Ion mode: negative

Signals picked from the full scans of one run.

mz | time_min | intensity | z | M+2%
371.117 | 4.78 | 2.4e1 | - | -
589.079 | 4.78 | 5.1e0 | - | -
555.223 | 4.79 | 1.1e1 | - | -
137.007 | 4.79 | 3.6e1 | - | -
134.991 | 4.79 | 1.0e1 | - | -
206.975 | 4.80 | 1.4e1 | - | -
145.928 | 4.80 | 9.9e0 | - | -
195.066 | 4.81 | 2.2e1 | - | -
503.141 | 4.82 | 1.1e1 | - | -
651.176 | 4.83 | 8.4e0 | - | -
512.062 | 4.83 | 5.1e0 | - | -
134.985 | 4.84 | 1.1e1 | - | -
415.196 | 4.85 | 2.3e1 | - | -
965.342 | 4.86 | 2.7e1 | - | -
103.921 | 4.86 | 1.3e1 | - | -
155.107 | 4.87 | 3.8e1 | - | -
477.066 | 4.88 | 2.1e1 | - | -
533.173 | 4.89 | 2.4e1 | - | -
1168.053 | 4.89 | 9.1e0 | - | -
778.079 | 4.90 | 2.0e1 | - | -
482.983 | 4.90 | 1.6e1 | - | -
479.999 | 4.90 | 3.6e1 | - | -
749.064 | 4.90 | 3.4e1 | - | -
1057.173 | 4.90 | 3.3e1 | 1 | -
151.041 | 4.90 | 2.4e1 | - | -
507.046 | 4.90 | 1.7e1 | - | -
428.964 | 4.90 | 1.3e1 | - | -
836.990 | 4.90 | 7.3e0 | - | -
742.057 | 4.91 | 2.9e1 | - | -
1129.049 | 4.91 | 2.5e1 | - | -
1128.076 | 4.91 | 2.3e1 | - | -
115.922 | 4.91 | 2.3e1 | - | -
617.051 | 4.91 | 1.9e1 | - | -
767.044 | 4.91 | 1.4e1 | - | -
806.031 | 4.91 | 1.3e1 | - | -
823.301 | 4.92 | 3.0e1 | 1 | -
777.069 | 4.92 | 2.2e1 | - | -
489.954 | 4.92 | 2.1e1 | - | -
696.158 | 4.92 | 2.1e1 | - | -
836.001 | 4.92 | 1.5e1 | - | -
392.988 | 4.92 | 1.4e1 | - | -
595.124 | 4.92 | 1.1e1 | - | -
117.929 | 4.92 | 1.1e1 | - | -
600.918 | 4.93 | 3.5e1 | - | -
481.997 | 4.93 | 2.9e1 | - | -
457.009 | 4.93 | 2.7e1 | - | -
772.053 | 4.93 | 1.7e1 | - | -
454.004 | 4.93 | 1.4e1 | - | -
798.076 | 4.93 | 9.1e0 | - | -
847.017 | 4.94 | 1.2e1 | - | -
447.134 | 4.95 | 1.9e1 | - | -
519.134 | 4.95 | 1.0e1 | - | -
658.063 | 4.95 | 1.0e1 | - | -
356.101 | 4.96 | 2.1e1 | - | -
713.131 | 4.96 | 5.1e0 | - | -
785.986 | 4.97 | 2.9e1 | - | -
946.268 | 4.97 | 2.5e1 | - | -
394.004 | 4.97 | 1.7e1 | - | -
779.055 | 4.97 | 1.1e1 | - | -
231.934 | 4.98 | 2.8e1 | - | -
1126.062 | 4.98 | 2.2e1 | - | -
433.110 | 4.98 | 1.2e1 | - | -
183.021 | 4.98 | 1.2e1 | - | -
681.149 | 4.98 | 1.0e1 | - | -
209.041 | 4.98 | 8.1e0 | - | -
769.022 | 4.99 | 1.6e1 | - | -
828.999 | 4.99 | 1.4e1 | - | -
775.048 | 4.99 | 1.0e1 | - | -
481.031 | 5.00 | 2.2e1 | - | -
115.919 | 5.00 | 2.1e1 | - | -
723.140 | 5.00 | 1.6e1 | - | -
467.972 | 5.00 | 7.5e0 | - | -
426.096 | 5.01 | 1.2e1 | - | -
117.923 | 5.01 | 8.2e0 | - | -
781.291 | 5.01 | 9.1e0 | - | -
203.065 | 5.01 | 8.1e0 | - | -
753.216 | 5.04 | 2.8e1 | - | -
729.243 | 5.04 | 1.2e1 | - | -
615.199 | 5.04 | 1.1e1 | - | -
146.936 | 5.05 | 1.2e1 | - | -
103.918 | 5.07 | 1.5e1 | - | -
217.856 | 5.07 | 5.1e0 | - | -
807.324 | 5.08 | 1.2e1 | - | -
427.105 | 5.09 | 3.6e1 | - | -
791.281 | 5.10 | 1.2e1 | - | -
812.283 | 5.10 | 1.1e1 | - | -
808.265 | 5.10 | 9.1e0 | - | -
118.991 | 5.10 | 5.1e0 | - | -
119.050 | 5.11 | 3.1e1 | - | -
456.005 | 5.12 | 4.1e0 | - | -
373.141 | 5.12 | 3.0e0 | - | -
438.991 | 5.13 | 6.1e0 | - | -
134.985 | 5.14 | 7.6e0 | - | -
102.948 | 5.15 | 3.0e1 | - | -
178.980 | 5.15 | 7.1e0 | - | -
801.289 | 5.15 | 5.1e0 | - | -
235.928 | 5.16 | 4.1e0 | - | -
114.932 | 5.17 | 7.1e0 | - | -
218.877 | 5.17 | 7.1e0 | - | -
495.084 | 5.18 | 9.1e0 | - | -
659.300 | 5.18 | 4.1e0 | - | -
174.876 | 5.19 | 1.0e1 | - | -
632.088 | 5.20 | 2.4e1 | - | -
371.113 | 5.20 | 2.0e1 | - | -
146.939 | 5.20 | 1.8e1 | - | -
341.108 | 5.20 | 1.4e1 | - | -
537.336 | 5.20 | 7.1e0 | - | -
161.045 | 5.20 | 6.1e0 | - | -
581.124 | 5.20 | 4.1e0 | - | -
353.104 | 5.21 | 3.7e1 | - | -
730.042 | 5.21 | 2.4e1 | - | -
427.096 | 5.21 | 1.6e1 | - | -
115.002 | 5.21 | 6.1e0 | - | -
190.929 | 5.22 | 1.2e1 | - | -
218.875 | 5.23 | 6.1e0 | - | -
115.007 | 5.23 | 6.1e0 | - | -
429.184 | 5.23 | 1.3e1 | - | -
779.297 | 5.25 | 1.3e1 | - | -
417.121 | 5.26 | 1.1e1 | - | -
822.211 | 5.26 | 5.1e0 | - | -
631.021 | 5.26 | 5.1e0 | - | -
577.008 | 5.27 | 3.7e1 | - | -
501.160 | 5.27 | 3.4e1 | - | -
121.028 | 5.27 | 1.4e1 | - | -
731.240 | 5.27 | 9.1e0 | - | -
414.100 | 5.28 | 1.5e1 | - | -
677.923 | 5.28 | 8.1e0 | - | -
425.176 | 5.28 | 7.1e0 | - | -
112.983 | 5.28 | 7.1e0 | - | -
114.937 | 5.28 | 7.1e0 | - | -
115.919 | 5.29 | 2.2e1 | - | -
753.214 | 5.29 | 1.3e1 | - | -
133.016 | 5.30 | 1.4e1 | - | -
921.264 | 5.31 | 5.1e0 | - | -
420.140 | 5.32 | 1.4e1 | - | -
759.236 | 5.34 | 3.0e1 | 1 | -
797.306 | 5.34 | 1.5e1 | - | -
869.316 | 5.34 | 1.6e1 | - | -
678.131 | 5.35 | 2.2e1 | - | -
777.325 | 5.35 | 1.9e1 | - | -
558.216 | 5.35 | 1.0e1 | - | -
114.936 | 5.35 | 7.1e0 | - | -
676.222 | 5.35 | 5.1e0 | - | -
757.248 | 5.36 | 2.9e1 | - | -
761.262 | 5.37 | 8.1e0 | - | -
117.926 | 5.39 | 9.1e0 | - | -
579.335 | 5.39 | 8.1e0 | - | -
102.950 | 5.40 | 3.1e1 | - | -
206.972 | 5.40 | 1.6e1 | - | -
183.016 | 5.40 | 1.5e1 | - | -
118.938 | 5.40 | 6.1e0 | - | -
599.043 | 5.40 | 5.9e0 | - | -
758.226 | 5.41 | 1.5e1 | - | -
925.288 | 5.41 | 4.1e0 | - | -
179.109 | 5.42 | 2.7e1 | - | -
100.932 | 5.42 | 1.3e1 | - | -
793.323 | 5.42 | 7.1e0 | - | -
478.095 | 5.43 | 2.5e1 | - | -
792.062 | 5.43 | 7.2e0 | - | -
445.108 | 5.43 | 4.1e0 | - | -
223.063 | 5.44 | 3.3e1 | - | -
134.991 | 5.44 | 1.1e1 | - | -
218.872 | 5.44 | 1.0e1 | - | -
535.315 | 5.45 | 1.2e1 | - | -
112.988 | 5.45 | 8.1e0 | - | -
118.922 | 5.46 | 4.6e0 | - | -
708.230 | 5.46 | 4.1e0 | - | -
681.363 | 5.47 | 1.6e1 | - | -
761.306 | 5.47 | 9.3e0 | - | -
114.927 | 5.47 | 4.1e0 | - | -
677.125 | 5.48 | 3.1e1 | - | -
115.920 | 5.48 | 2.3e1 | - | -
479.100 | 5.48 | 5.1e0 | - | -
577.311 | 5.48 | 3.8e0 | - | -
537.315 | 5.49 | 5.1e0 | - | -
759.235 | 5.50 | 1.7e1 | - | -
145.933 | 5.50 | 1.4e1 | - | -
660.240 | 5.50 | 1.2e1 | - | -
178.978 | 5.50 | 1.0e1 | - | -
146.938 | 5.50 | 1.4e1 | - | -
749.294 | 5.50 | 4.1e0 | - | -
635.322 | 5.50 | 3.2e0 | - | -
677.134 | 5.51 | 3.4e1 | - | -
187.092 | 5.51 | 1.0e1 | - | -
649.268 | 5.51 | 5.1e0 | - | -
805.265 | 5.52 | 4.1e0 | - | -
793.266 | 5.53 | 7.1e0 | - | -
103.922 | 5.54 | 1.4e1 | - | -
257.136 | 5.56 | 1.2e1 | - | -
183.015 | 5.56 | 1.4e1 | - | -
809.287 | 5.56 | 4.1e0 | - | -
447.115 | 5.57 | 3.0e0 | - | -
757.231 | 5.58 | 3.2e1 | - | -
134.985 | 5.59 | 1.1e1 | - | -
837.332 | 5.59 | 5.9e0 | - | -
127.870 | 5.60 | 6.1e0 | - | -
760.253 | 5.60 | 6.1e0 | - | -
206.977 | 5.61 | 2.2e1 | - | -
117.930 | 5.61 | 1.7e1 | - | -
102.951 | 5.61 | 2.9e1 | - | -
793.270 | 5.62 | 6.3e0 | - | -
523.354 | 5.63 | 2.1e1 | - | -
821.285 | 5.63 | 5.1e0 | - | -
524.332 | 5.64 | 1.2e1 | - | -
486.079 | 5.65 | 2.4e1 | - | -
484.076 | 5.65 | 1.2e1 | - | -
441.082 | 5.65 | 1.0e1 | - | -
165.911 | 5.65 | 6.1e0 | - | -
691.305 | 5.66 | 5.1e0 | - | -
841.296 | 5.67 | 3.8e0 | - | -
262.865 | 5.67 | 8.1e0 | - | -
592.169 | 5.68 | 2.8e1 | - | -
174.885 | 5.68 | 1.0e1 | - | -
190.926 | 5.68 | 1.0e1 | - | -
800.223 | 5.69 | 5.1e0 | - | -
649.235 | 5.69 | 5.1e0 | - | -
100.931 | 5.70 | 1.2e1 | - | -
125.875 | 5.70 | 7.1e0 | - | -
101.944 | 5.70 | 7.1e0 | - | -
543.166 | 5.71 | 3.0e1 | - | -
134.988 | 5.71 | 1.1e1 | - | -
508.102 | 5.72 | 2.9e1 | - | -
677.131 | 5.72 | 2.4e1 | 1 | -
521.329 | 5.72 | 2.4e1 | - | -
112.984 | 5.72 | 1.6e1 | - | -
544.185 | 5.73 | 7.4e0 | - | -
874.234 | 5.73 | 6.1e0 | - | -
123.906 | 5.74 | 6.1e0 | - | -
218.858 | 5.74 | 4.1e0 | - | -
839.302 | 5.75 | 1.2e1 | - | -
738.073 | 5.76 | 1.1e1 | - | -
664.267 | 5.77 | 1.5e1 | - | -
613.150 | 5.77 | 9.7e0 | - | -
777.282 | 5.77 | 9.1e0 | - | -
635.237 | 5.77 | 7.1e0 | - | -
779.293 | 5.78 | 1.4e1 | - | -
172.874 | 5.78 | 7.3e0 | - | -
689.106 | 5.78 | 9.1e0 | - | -
823.274 | 5.79 | 5.1e0 | - | -
103.920 | 5.80 | 1.4e1 | - | -
697.246 | 5.80 | 3.0e0 | - | -
821.266 | 5.81 | 4.4e0 | - | -
165.902 | 5.82 | 4.1e0 | - | -
775.306 | 5.83 | 5.3e0 | - | -
577.349 | 5.83 | 5.1e0 | - | -
757.239 | 5.84 | 2.3e1 | - | -
101.933 | 5.84 | 8.1e0 | - | -
162.896 | 5.84 | 5.1e0 | - | -
469.775 | 5.84 | 4.1e0 | - | -
162.987 | 5.85 | 1.1e1 | - | -
114.942 | 5.85 | 6.1e0 | - | -
523.354 | 5.86 | 2.0e1 | - | -
571.273 | 5.87 | 4.1e0 | - | -
183.013 | 5.88 | 1.2e1 | - | -
621.328 | 5.89 | 9.1e0 | - | -
174.870 | 5.89 | 1.2e1 | - | -
574.237 | 5.89 | 8.1e0 | - | -
178.974 | 5.90 | 1.1e1 | - | -
964.342 | 5.90 | 3.0e0 | - | -
190.924 | 5.91 | 9.1e0 | - | -
677.128 | 5.92 | 1.4e1 | - | -
401.140 | 5.92 | 5.1e0 | - | -
206.975 | 5.93 | 1.4e1 | - | -
123.900 | 5.93 | 1.0e1 | - | -
214.145 | 5.93 | 6.7e0 | - | -
959.275 | 5.94 | 2.0e1 | - | -
145.928 | 5.94 | 1.2e1 | - | -
561.314 | 5.94 | 1.1e1 | - | -
767.415 | 5.94 | 7.1e0 | - | -
749.324 | 5.94 | 5.1e0 | - | -
125.871 | 5.95 | 7.1e0 | - | -
146.937 | 5.96 | 2.0e1 | - | -
589.257 | 5.96 | 1.0e1 | - | -
583.270 | 5.97 | 5.1e0 | - | -
835.343 | 5.98 | 2.5e1 | - | -
183.018 | 5.99 | 1.2e1 | - | -
481.120 | 6.00 | 1.8e1 | - | -
118.939 | 6.00 | 5.1e0 | - | -
223.059 | 6.00 | 6.1e0 | - | -
586.041 | 6.01 | 3.1e1 | - | -
465.037 | 6.01 | 4.1e0 | - | -
541.049 | 6.02 | 9.1e0 | - | -
428.108 | 6.03 | 2.1e1 | - | -
959.254 | 6.03 | 1.3e1 | - | -
162.985 | 6.03 | 1.0e1 | - | -
152.891 | 6.03 | 7.1e0 | - | -
341.102 | 6.04 | 3.0e1 | - | -
487.121 | 6.04 | 2.8e1 | - | -
592.020 | 6.05 | 1.2e1 | - | -
707.936 | 6.05 | 7.1e0 | - | -
430.120 | 6.05 | 2.5e1 | - | -
761.267 | 6.08 | 1.0e1 | - | -
117.927 | 6.09 | 2.3e1 | - | -
100.935 | 6.09 | 2.0e1 | - | -
206.975 | 6.10 | 1.8e1 | - | -
173.870 | 6.10 | 1.2e1 | - | -
262.861 | 6.10 | 9.1e0 | - | -
190.924 | 6.11 | 1.1e1 | - | -
187.852 | 6.11 | 5.1e0 | - | -
165.902 | 6.11 | 4.1e0 | - | -
103.921 | 6.11 | 1.6e1 | - | -
134.987 | 6.11 | 1.2e1 | - | -
118.995 | 6.11 | 8.1e0 | - | -
429.177 | 6.12 | 2.8e1 | - | -
225.113 | 6.12 | 2.6e1 | - | -
100.931 | 6.12 | 1.6e1 | - | -
921.345 | 6.12 | 3.0e0 | - | -
162.977 | 6.13 | 9.0e0 | - | -
617.269 | 6.13 | 5.1e0 | - | -
178.983 | 6.14 | 1.1e1 | - | -
190.930 | 6.15 | 1.1e1 | - | -
144.922 | 6.15 | 1.0e1 | - | -
603.324 | 6.15 | 8.1e0 | - | -
112.989 | 6.15 | 6.1e0 | - | -
565.330 | 6.15 | 5.1e0 | - | -
146.936 | 6.16 | 1.4e1 | - | -
123.906 | 6.16 | 8.1e0 | - | -
134.892 | 6.16 | 6.4e0 | - | -
137.011 | 6.17 | 3.5e1 | - | -
218.861 | 6.17 | 1.1e1 | - | -
789.265 | 6.18 | 1.2e1 | - | -
162.983 | 6.19 | 1.6e1 | - | -
789.239 | 6.19 | 1.3e1 | - | -
180.894 | 6.19 | 8.8e0 | - | -
223.066 | 6.19 | 8.1e0 | - | -
521.332 | 6.20 | 1.5e1 | - | -
822.313 | 6.20 | 1.2e1 | - | -
677.126 | 6.21 | 1.4e1 | - | -
146.941 | 6.22 | 1.7e1 | - | -
190.926 | 6.22 | 1.1e1 | - | -
821.346 | 6.22 | 1.1e1 | - | -
127.875 | 6.23 | 9.1e0 | - | -
125.876 | 6.23 | 8.1e0 | - | -
183.013 | 6.27 | 9.0e0 | - | -
117.929 | 6.27 | 2.3e1 | - | -
520.325 | 6.27 | 2.2e1 | - | -
103.920 | 6.27 | 1.8e1 | - | -
134.986 | 6.27 | 1.4e1 | - | -
183.018 | 6.27 | 1.3e1 | - | -
523.359 | 6.27 | 1.1e1 | - | -
565.347 | 6.27 | 7.1e0 | - | -
145.932 | 6.28 | 9.2e0 | - | -
521.324 | 6.30 | 1.5e1 | - | -
136.896 | 6.30 | 6.1e0 | - | -
125.877 | 6.32 | 1.3e1 | - | -
492.113 | 6.32 | 1.0e1 | - | -
164.897 | 6.33 | 5.1e0 | - | -
134.895 | 6.33 | 8.5e0 | - | -
100.934 | 6.34 | 1.9e1 | - | -
173.868 | 6.34 | 1.2e1 | - | -
217.861 | 6.34 | 1.1e1 | - | -
438.026 | 6.34 | 1.0e1 | - | -
112.985 | 6.35 | 7.1e0 | - | -
134.890 | 6.36 | 1.0e1 | - | -
100.932 | 6.37 | 1.9e1 | - | -
501.287 | 6.37 | 9.1e0 | - | -
675.268 | 6.38 | 1.4e1 | - | -
173.873 | 6.38 | 9.1e0 | - | -
749.281 | 6.38 | 7.1e0 | - | -
115.920 | 6.39 | 3.1e1 | - | -
179.106 | 6.39 | 1.0e1 | - | -
134.985 | 6.39 | 9.5e0 | - | -
561.329 | 6.40 | 9.1e0 | - | -
114.931 | 6.40 | 8.1e0 | - | -
223.061 | 6.40 | 8.0e0 | - | -
341.098 | 6.40 | 7.1e0 | - | -
172.851 | 6.40 | 5.1e0 | - | -
174.872 | 6.41 | 1.1e1 | - | -
607.381 | 6.42 | 6.1e0 | - | -
190.926 | 6.43 | 1.2e1 | - | -
125.902 | 6.43 | 6.1e0 | - | -
162.980 | 6.44 | 1.4e1 | - | -
135.901 | 6.44 | 8.1e0 | - | -
183.016 | 6.45 | 1.1e1 | - | -
178.975 | 6.46 | 1.0e1 | - | -
691.263 | 6.46 | 7.9e0 | - | -
125.874 | 6.48 | 1.0e1 | - | -
160.896 | 6.49 | 9.1e0 | - | -
117.928 | 6.50 | 2.2e1 | - | -
173.873 | 6.51 | 1.6e1 | - | -
145.933 | 6.51 | 1.5e1 | - | -
137.011 | 6.52 | 3.2e1 | - | -
137.893 | 6.52 | 4.1e0 | - | -
134.988 | 6.53 | 1.5e1 | - | -
114.935 | 6.53 | 9.1e0 | - | -
127.871 | 6.53 | 8.4e0 | - | -
146.941 | 6.54 | 1.6e1 | - | -
647.277 | 6.54 | 5.1e0 | - | -
605.347 | 6.54 | 1.9e1 | - | -
183.015 | 6.56 | 1.2e1 | - | -
118.991 | 6.56 | 9.1e0 | - | -
543.321 | 6.56 | 9.1e0 | - | -
103.918 | 6.57 | 1.8e1 | - | -
128.929 | 6.57 | 5.1e0 | - | -
174.878 | 6.59 | 1.3e1 | - | -
604.338 | 6.59 | 6.5e0 | - | -
763.301 | 6.60 | 1.2e1 | - | -
501.285 | 6.60 | 7.7e0 | - | -
102.951 | 6.62 | 2.5e1 | - | -
117.929 | 6.62 | 1.7e1 | - | -
